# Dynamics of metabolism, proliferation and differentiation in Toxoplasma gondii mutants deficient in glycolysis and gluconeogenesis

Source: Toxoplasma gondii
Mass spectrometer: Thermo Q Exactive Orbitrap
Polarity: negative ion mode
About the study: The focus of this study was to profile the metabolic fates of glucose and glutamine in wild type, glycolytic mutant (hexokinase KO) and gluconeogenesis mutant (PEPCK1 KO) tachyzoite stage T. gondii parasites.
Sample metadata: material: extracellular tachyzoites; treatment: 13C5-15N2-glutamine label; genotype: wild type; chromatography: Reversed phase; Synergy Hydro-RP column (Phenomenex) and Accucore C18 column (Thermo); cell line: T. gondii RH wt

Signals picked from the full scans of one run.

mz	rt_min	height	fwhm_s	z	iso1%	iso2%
147.065	1.86	6.3e5	4	-	-	-
456.203	1.87	1.1e6	7	-	-	-
134.061	1.87	6.1e5	10	-	-	-
328.152	1.87	4.9e5	5	-	-	-
225.088	1.87	1.9e6	5	1	12	-
276.062	1.87	6.3e5	6	-	-	-
353.160	1.87	5.3e5	5	-	-	-
335.059	1.88	4.6e5	29	-	-	-
218.103	1.88	2.2e7	7	1	11	1
256.077	1.88	1.1e6	7	-	-	-
357.041	1.90	1.2e6	34	-	-	-
164.071	1.90	6.8e5	7	-	-	-
137.027	1.90	5.2e5	6	-	-	-
254.080	1.91	3.3e6	7	1	10	-
154.918	1.91	1.2e6	32	-	-	-
236.856	1.94	5.4e5	21	-	-	-
234.859	1.94	7.8e5	24	-	-	-
426.023	2.01	4.5e5	73	1	20	-
197.807	2.02	4.3e5	11	-	-	-
238.931	2.03	4.6e5	29	-	-	-
306.919	2.04	4.1e5	25	-	-	-
373.067	2.16	7.1e5	35	-	-	-
220.060	2.17	8.0e5	46	-	-	-
112.984	2.18	3.6e6	52	1	3	-
180.972	2.23	4.3e5	43	-	-	-
178.991	2.27	4.0e5	10	-	-	-
102.956	2.35	6.1e5	13	-	-	-
132.867	2.36	5.7e5	10	-	-	-
207.836	2.51	5.4e5	25	-	-	-
205.839	2.53	5.7e5	24	-	-	-
277.060	2.53	4.2e5	8	1	9	-
281.106	2.59	1.6e6	9	-	-	-
257.819	2.66	1.1e6	21	-	-	-
255.822	2.70	1.1e6	20	-	-	-
225.088	2.81	1.6e6	8	1	11	1
160.841	2.81	4.1e6	46	1	3	92
164.835	2.81	1.2e6	45	-	-	-
164.071	2.82	4.4e5	8	1	11	-
254.080	2.83	1.5e6	6	-	-	-
256.077	2.83	4.8e5	6	-	-	-
218.103	2.84	1.1e7	7	-	-	-
245.114	2.84	8.0e5	11	1	12	-
219.106	2.85	1.1e6	8	-	-	-
255.822	3.01	1.5e6	409	-	-	-
257.819	3.01	1.4e6	409	-	-	-
259.816	3.04	5.0e5	395	-	-	-
304.097	3.05	7.0e5	10	-	-	-
207.836	3.14	4.0e5	89	-	-	-
195.810	3.18	3.3e6	115	-	-	-
197.807	3.18	4.1e6	113	-	-	-
199.804	3.18	1.9e6	113	1	3	22
227.140	3.27	9.0e5	63	-	-	-
318.113	3.28	6.8e5	10	-	-	-
206.972	3.42	4.8e5	632	-	-	-
287.071	3.42	6.0e5	14	1	13	5
245.114	3.43	4.7e5	11	1	11	4
440.133	3.55	4.0e5	52	-	-	-
305.081	3.61	5.0e6	12	-	-	-
306.085	3.63	6.2e5	11	1	12	-
178.977	3.68	5.5e5	660	-	-	-
342.167	3.80	5.9e5	11	-	-	-
319.097	4.00	5.9e6	12	1	14	2
440.133	4.59	9.8e5	9	1	20	3
235.926	4.75	6.3e5	540	-	-	-
346.162	5.35	6.1e5	10	1	17	-
287.125	5.54	5.6e5	12	-	-	-
360.178	5.58	6.0e5	10	-	-	-
259.130	5.94	1.0e6	29	1	12	-
243.135	6.55	4.5e5	21	1	13	-
356.183	7.53	5.8e5	25	1	18	3
174.955	8.73	9.1e5	764	-	-	-
171.065	9.46	4.5e5	16	1	10	-
303.139	9.92	4.1e5	8	1	16	5
899.508	10.03	4.5e5	6	-	-	-
889.479	10.04	4.6e5	6	1	42	43
943.534	10.12	7.1e5	5	1	47	15
933.506	10.13	4.4e5	6	1	45	39
303.139	10.16	1.6e6	6	1	15	4
339.115	10.16	6.2e5	5	1	14	36
987.561	10.20	4.9e5	6	1	47	-
360.240	10.41	8.9e5	8	1	20	-
472.139	10.52	4.6e5	15	1	18	4
470.142	10.52	1.5e6	15	-	-	-
433.162	10.53	3.8e6	14	-	-	-
471.135	10.53	1.9e6	15	-	-	-
469.139	10.53	6.3e6	15	-	-	-
496.158	10.53	4.2e5	16	-	-	-
187.097	10.58	9.7e5	14	1	11	-
518.178	10.64	1.1e6	15	1	27	6
434.165	10.64	9.2e5	14	-	-	-
341.114	10.65	6.6e6	7	1	19	2
249.067	10.65	1.2e6	6	-	-	-
547.155	10.65	4.2e5	15	1	30	7
479.167	10.66	5.3e6	6	1	26	5
337.123	10.86	4.2e5	5	-	-	-
578.161	11.26	8.8e5	5	1	31	5
476.212	11.52	5.1e5	6	-	-	-
521.215	11.54	6.0e6	5	1	27	6
511.186	11.54	4.3e6	6	1	27	32
475.209	11.54	2.0e6	5	-	-	-
341.114	11.54	1.4e6	6	1	20	3
560.226	11.54	1.2e6	5	1	30	7
383.162	11.54	2.3e6	5	1	23	3
249.067	11.54	5.3e5	5	1	17	-
811.261	12.26	8.6e5	9	1	44	38
775.284	12.26	7.1e5	13	1	44	13
821.290	12.27	8.7e5	8	-	-	-
295.109	12.29	5.2e5	6	-	-	-
387.157	12.30	6.1e5	7	1	22	-
423.133	12.31	4.6e5	8	1	21	31
703.263	12.47	9.6e5	7	1	37	9
693.234	12.47	9.1e5	14	1	40	34
401.088	12.70	8.5e5	6	1	24	4
429.098	12.93	4.3e5	17	1	23	-
454.166	13.34	1.0e6	6	1	23	4
193.086	13.81	1.2e6	7	1	13	-
236.105	14.41	6.8e5	6	-	-	-
569.274	14.41	6.4e5	36	1	28	7
293.176	14.42	1.4e7	6	1	19	2
329.153	14.42	1.0e6	6	1	19	30
378.193	14.42	7.7e5	6	-	-	-
221.154	14.42	4.4e5	6	1	15	-
241.144	14.42	4.1e5	12	1	14	-
361.164	14.42	4.1e5	6	1	23	-
236.142	14.60	4.8e5	7	1	16	-
361.999	14.79	7.4e6	13	1	12	-
494.253	14.79	4.1e5	12	-	-	-
512.300	14.84	1.7e6	9	1	26	-
255.822	14.88	6.6e5	180	-	-	-
257.819	14.90	6.3e5	179	-	-	-
431.184	14.92	1.5e6	6	-	-	-
421.156	14.92	5.4e5	6	1	22	36
450.263	14.96	1.1e6	7	1	23	-
480.310	14.98	1.4e6	47	1	27	5
512.300	15.09	1.4e6	9	-	-	-
619.290	15.09	7.2e5	25	-	-	-
338.982	15.16	1.4e6	10	1	10	-
339.996	15.19	1.6e6	11	-	-	-
239.129	15.20	7.0e5	6	1	15	-
538.316	15.22	2.0e6	8	1	29	-
185.845	15.22	4.5e5	83	-	-	-
160.841	15.23	4.7e6	100	-	-	-
162.838	15.23	4.2e6	104	-	-	-
237.091	15.29	8.3e5	1	-	-	-
146.938	15.31	6.5e5	69	-	-	-
164.835	15.32	1.4e6	101	-	-	-
237.091	15.32	8.7e5	1	1	9	-
667.356	15.32	4.0e5	5	1	39	9
237.091	15.35	1.0e6	1	-	-	-
183.848	15.36	7.1e5	85	-	-	-
524.279	15.37	9.1e5	8	1	31	6
194.082	15.39	1.6e6	6	1	11	-
476.279	15.41	4.2e5	7	-	-	-
190.928	15.41	8.8e5	72	-	-	-
500.279	15.42	2.3e6	7	1	28	5
237.091	15.44	4.1e5	1	-	-	-
285.164	15.50	6.0e5	7	-	-	-
558.285	15.53	6.9e5	12	1	33	-
126.904	15.59	5.6e5	99	-	-	-
237.091	15.61	7.4e5	1	-	-	-
265.148	15.62	2.4e6	17	-	-	-
526.295	15.62	5.5e5	7	1	29	-
361.999	15.63	2.8e7	8	1	11	1
588.332	15.66	7.6e5	8	1	34	7
155.873	15.80	2.0e6	202	-	-	-
297.153	15.80	1.7e6	29	-	-	-
157.871	15.80	1.4e6	199	-	-	-
299.259	15.86	6.9e5	18	-	-	-
578.328	15.88	7.2e5	6	-	-	-
571.290	15.91	7.3e5	41	-	-	-
197.807	15.92	1.4e6	47	1	3	47
195.810	15.92	1.1e6	61	-	-	-
621.306	15.96	4.7e5	34	-	-	-
598.309	15.97	8.0e5	36	-	-	-
528.274	15.98	5.1e5	6	1	29	6
277.145	16.05	5.9e5	6	1	21	-
597.306	16.09	2.5e6	41	-	-	-
644.961	16.09	4.7e5	9	-	-	-
568.126	16.19	7.5e5	52	-	-	-
247.810	16.24	5.2e5	165	-	-	-
478.295	16.28	4.4e6	8	1	25	3
452.279	16.29	9.1e5	9	-	-	-
178.880	16.31	3.4e6	128	-	-	-
180.878	16.31	1.4e6	122	-	-	-
566.129	16.32	7.3e5	52	1	35	-
233.155	16.35	2.7e6	6	1	16	-
221.154	16.38	6.2e5	5	1	15	-
522.285	16.43	7.5e5	25	-	-	-
311.169	16.44	4.7e6	32	1	19	-
271.228	16.44	7.4e5	17	1	18	-
464.315	16.46	6.9e5	34	-	-	-
694.958	16.49	6.6e5	9	1	15	-
441.264	16.75	3.3e6	68	-	-	-
468.282	16.77	4.6e5	57	-	-	-
443.260	16.79	1.4e6	76	1	29	-
442.266	16.79	9.7e5	64	-	-	-
451.292	16.92	8.1e6	105	1	31	-
325.185	16.92	6.0e6	36	-	-	-
436.284	16.92	2.5e6	12	1	23	-
744.955	16.92	9.0e5	9	-	-	-
